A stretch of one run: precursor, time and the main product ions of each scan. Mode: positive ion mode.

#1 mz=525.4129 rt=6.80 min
HIGH (above 30% of base peak): 507.414
MID (5-30%): 121.014 / 133.084 / 175.011 / 176.944 / 224.937 / 271.122 / 273.120 / 301.135 / 388.224 / 440.327 / 508.412 / 509.394 / 511.391

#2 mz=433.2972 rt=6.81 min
HIGH (above 30% of base peak): 179.001 / 180.982 / 194.995 / 197.014 / 198.992 / 210.990 / 213.009 / 214.986 / 229.001 / 267.091
MID (5-30%): 164.985 / 195.999 / 247.013 / 251.045

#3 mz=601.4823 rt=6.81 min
HIGH (above 30% of base peak): 179.002 / 194.994 / 197.010 / 198.994 / 210.992 / 213.004 / 214.987 / 229.001 / 230.975 / 232.996 / 247.011 / 249.000 / 281.099 / 601.485

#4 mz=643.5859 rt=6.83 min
HIGH (above 30% of base peak): 121.014 / 137.008 / 153.003 / 171.013 / 391.305 / 392.308 / 641.477 / 643.586
MID (5-30%): 122.018 / 154.001 / 155.018 / 172.015 / 393.307 / 407.300

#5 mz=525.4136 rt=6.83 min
HIGH (above 30% of base peak): 313.289 / 507.410 / 508.423
MID (5-30%): 208.996 / 242.942 / 263.131 / 271.131 / 439.317 / 477.287 / 509.400 / 510.401 / 511.397 / 522.934 / 523.416

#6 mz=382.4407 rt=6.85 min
HIGH (above 30% of base peak): 339.232 / 382.440
MID (5-30%): 105.073 / 166.172 / 177.127 / 182.049 / 210.043 / 214.253 / 229.003 / 250.068 / 338.345 / 340.239
LOW (below 5%): 187.032 / 373.801

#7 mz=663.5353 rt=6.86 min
HIGH (above 30% of base peak): 137.007 / 153.003 / 171.013 / 391.307 / 392.306 / 617.534 / 618.532 / 643.582 / 663.534
MID (5-30%): 121.011 / 155.020 / 644.591 / 645.564 / 661.562

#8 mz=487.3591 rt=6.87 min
HIGH (above 30% of base peak): 487.357
MID (5-30%): 155.017 / 155.998 / 157.005 / 166.092 / 171.021 / 209.057 / 219.049 / 241.090 / 325.145 / 379.182 / 405.186 / 455.971 / 485.353

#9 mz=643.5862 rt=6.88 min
HIGH (above 30% of base peak): 121.012 / 137.008 / 153.002 / 155.019 / 171.014 / 391.303 / 392.305 / 641.477 / 643.586
MID (5-30%): 138.009 / 172.014 / 173.013 / 393.309 / 407.299

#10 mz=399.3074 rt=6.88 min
HIGH (above 30% of base peak): 399.305
MID (5-30%): 132.004 / 160.989 / 169.034 / 172.994 / 175.014 / 176.986 / 193.018 / 296.291 / 379.312 / 380.322 / 381.311 / 388.220 / 397.312

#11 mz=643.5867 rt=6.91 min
HIGH (above 30% of base peak): 121.013 / 137.009 / 153.003 / 155.020 / 171.014 / 391.306 / 392.305 / 641.477 / 643.586
MID (5-30%): 138.987 / 172.013 / 393.303 / 407.297 / 408.306

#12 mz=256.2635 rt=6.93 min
HIGH (above 30% of base peak): 256.262
MID (5-30%): 88.075 / 92.925 / 107.079 / 116.968 / 120.079 / 137.136 / 139.985 / 144.966 / 157.110 / 166.941 / 221.142 / 224.111 / 231.068

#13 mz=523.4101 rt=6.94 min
HIGH (above 30% of base peak): 271.132 / 507.411 / 508.423
MID (5-30%): 52.903 / 139.026 / 169.021 / 171.015 / 193.084 / 195.074 / 205.018 / 236.016 / 331.295 / 438.231 / 509.390

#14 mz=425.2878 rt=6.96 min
HIGH (above 30% of base peak): 133.050 / 149.045 / 158.991 / 167.056 / 170.997 / 173.013 / 174.992 / 189.006 / 191.000 / 425.285
MID (5-30%): 130.999 / 156.986 / 187.004 / 199.004

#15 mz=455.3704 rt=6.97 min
HIGH (above 30% of base peak): 455.367
MID (5-30%): 137.008 / 151.023 / 153.007 / 171.013 / 273.031 / 274.038 / 396.348
LOW (below 5%): 122.989 / 172.017 / 187.082 / 326.284 / 417.242 / 453.333

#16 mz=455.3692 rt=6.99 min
HIGH (above 30% of base peak): 455.368
MID (5-30%): 132.052 / 153.003 / 155.017 / 171.015 / 225.037 / 271.215 / 273.021 / 453.356
LOW (below 5%): 98.045 / 132.990 / 266.109 / 437.357 / 438.410

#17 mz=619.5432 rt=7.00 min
HIGH (above 30% of base peak): 393.970 / 477.988 / 540.009 / 619.540
MID (5-30%): 125.987 / 331.951 / 351.968 / 353.949 / 413.977 / 415.971 / 455.990 / 457.971 / 475.997 / 558.015

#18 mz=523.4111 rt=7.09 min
HIGH (above 30% of base peak): 267.007 / 507.413
MID (5-30%): 205.084 / 226.941 / 247.005 / 252.990 / 264.989 / 305.171 / 313.298 / 332.302 / 439.319 / 508.425 / 511.391 / 521.316

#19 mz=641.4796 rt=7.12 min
HIGH (above 30% of base peak): 153.006 / 171.014 / 391.308 / 641.478
MID (5-30%): 121.012 / 137.009 / 139.025 / 155.020 / 194.997 / 309.156 / 392.304 / 585.411 / 599.470 / 601.484

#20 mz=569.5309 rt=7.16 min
HIGH (above 30% of base peak): 569.532
MID (5-30%): 113.079 / 131.087 / 313.295 / 317.252 / 331.305 / 551.521
LOW (below 5%): 99.063 / 109.101 / 117.037 / 117.077 / 248.988 / 295.282 / 318.252

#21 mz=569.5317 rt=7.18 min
HIGH (above 30% of base peak): 569.532
MID (5-30%): 99.064 / 117.036 / 145.103 / 285.259 / 313.294 / 317.252 / 318.255 / 331.303 / 551.513
LOW (below 5%): 125.077 / 131.091 / 239.238 / 299.238

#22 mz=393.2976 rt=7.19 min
HIGH (above 30% of base peak): 157.015 / 158.993 / 170.994 / 173.011 / 174.990 / 187.027 / 189.005 / 203.021 / 327.163 / 347.188 / 393.296
MID (5-30%): 167.035 / 184.988 / 367.197

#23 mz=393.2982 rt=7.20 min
HIGH (above 30% of base peak): 116.974 / 158.996 / 170.994 / 173.011 / 174.989 / 189.006 / 393.297
MID (5-30%): 143.001 / 145.017 / 167.036 / 177.003 / 327.160 / 347.189 / 365.197

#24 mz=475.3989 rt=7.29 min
HIGH (above 30% of base peak): 121.014 / 137.011 / 138.998 / 153.001 / 155.022 / 171.013 / 173.013 / 223.120 / 239.120 / 290.761 / 391.312 / 413.266 / 473.251 / 475.403

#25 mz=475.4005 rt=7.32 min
HIGH (above 30% of base peak): 115.850 / 121.014 / 137.009 / 149.936 / 153.003 / 154.009 / 155.011 / 171.018 / 239.107 / 250.267 / 336.224 / 391.308 / 473.296 / 473.354

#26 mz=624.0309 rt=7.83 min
HIGH (above 30% of base peak): 622.031
MID (5-30%): 393.971 / 415.973 / 477.986 / 540.008 / 558.007
LOW (below 5%): 289.940 / 331.951 / 351.961 / 395.978 / 413.975 / 455.983 / 475.990 / 624.038

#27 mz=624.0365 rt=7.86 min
HIGH (above 30% of base peak): 622.029
MID (5-30%): 393.969 / 475.992 / 477.986 / 540.007 / 558.019
LOW (below 5%): 269.937 / 291.940 / 391.976 / 413.975 / 455.979 / 455.990 / 559.034 / 624.034

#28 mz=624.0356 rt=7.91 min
HIGH (above 30% of base peak): 622.028
MID (5-30%): 413.980 / 477.993 / 540.006 / 558.017
LOW (below 5%): 245.940 / 331.953 / 393.967 / 415.971 / 455.988 / 475.986 / 478.981 / 541.017 / 624.037

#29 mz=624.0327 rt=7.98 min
HIGH (above 30% of base peak): 622.030
MID (5-30%): 477.987 / 540.007 / 558.016
LOW (below 5%): 248.981 / 287.948 / 289.940 / 329.957 / 351.960 / 393.972 / 413.981 / 415.977 / 475.990 / 541.001

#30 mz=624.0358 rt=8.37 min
HIGH (above 30% of base peak): 622.028
MID (5-30%): 393.971 / 477.988 / 540.005 / 558.017
LOW (below 5%): 269.935 / 331.951 / 413.979 / 415.974 / 455.986 / 475.993 / 541.013 / 622.157 / 624.034

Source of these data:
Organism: Homo sapiens
Acquired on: maXis
Study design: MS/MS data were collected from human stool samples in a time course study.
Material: stool
Method: maXis instrument, MS/MS
Study: Human Stool Study from Human Stool
Tags: Human, Time Course, Stool
